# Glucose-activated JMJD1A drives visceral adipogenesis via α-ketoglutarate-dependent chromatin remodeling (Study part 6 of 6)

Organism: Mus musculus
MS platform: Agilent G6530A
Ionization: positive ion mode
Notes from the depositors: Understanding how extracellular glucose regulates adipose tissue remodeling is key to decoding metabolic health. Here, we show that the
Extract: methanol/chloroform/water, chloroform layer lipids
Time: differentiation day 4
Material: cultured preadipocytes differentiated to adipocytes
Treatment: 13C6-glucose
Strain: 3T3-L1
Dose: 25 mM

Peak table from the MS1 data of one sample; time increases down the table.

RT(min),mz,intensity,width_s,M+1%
8.49,411.386,3.8e2,5,-
8.49,804.596,3.3e2,7,-
8.51,383.396,8.6e2,5,35
8.51,750.537,6.5e2,10,-
8.51,102.091,5.0e2,27,-
8.51,127.085,3.4e2,33,-
8.51,183.092,2.9e2,9,-
8.51,112.076,2.9e2,7,-
8.52,142.121,3.8e2,11,-
8.52,337.270,2.8e2,9,-
8.53,661.528,1.1e3,5,-
8.53,350.341,1.0e3,4,-
8.53,808.514,8.4e2,8,53
8.53,776.572,7.5e2,7,-
8.53,662.521,5.1e2,5,-
8.53,351.342,4.9e2,3,-
8.53,536.441,4.9e2,5,-
8.53,700.495,3.9e2,16,47
8.53,168.124,2.9e2,15,-
8.54,854.064,4.1e2,11,-
8.54,473.324,3.4e2,5,-
8.54,404.235,3.3e2,19,-
8.54,185.118,3.1e2,12,-
8.54,780.547,2.9e2,6,-
8.55,187.128,8.1e2,66,-
8.55,736.536,6.6e2,5,-
8.55,784.514,5.7e2,8,65
8.55,116.108,5.3e2,13,-
8.55,111.117,3.6e2,15,-
8.56,774.533,9.2e2,17,-
8.56,799.551,5.1e2,7,-
8.56,237.182,4.6e2,23,-
8.56,268.297,4.2e2,5,-
8.56,111.091,4.1e2,5,-
8.56,800.572,3.8e2,11,-
8.56,424.262,3.1e2,23,-
8.57,822.533,8.6e2,15,-
8.57,728.526,5.5e2,7,-
8.57,909.547,3.7e2,5,-
8.57,720.570,2.9e2,7,-
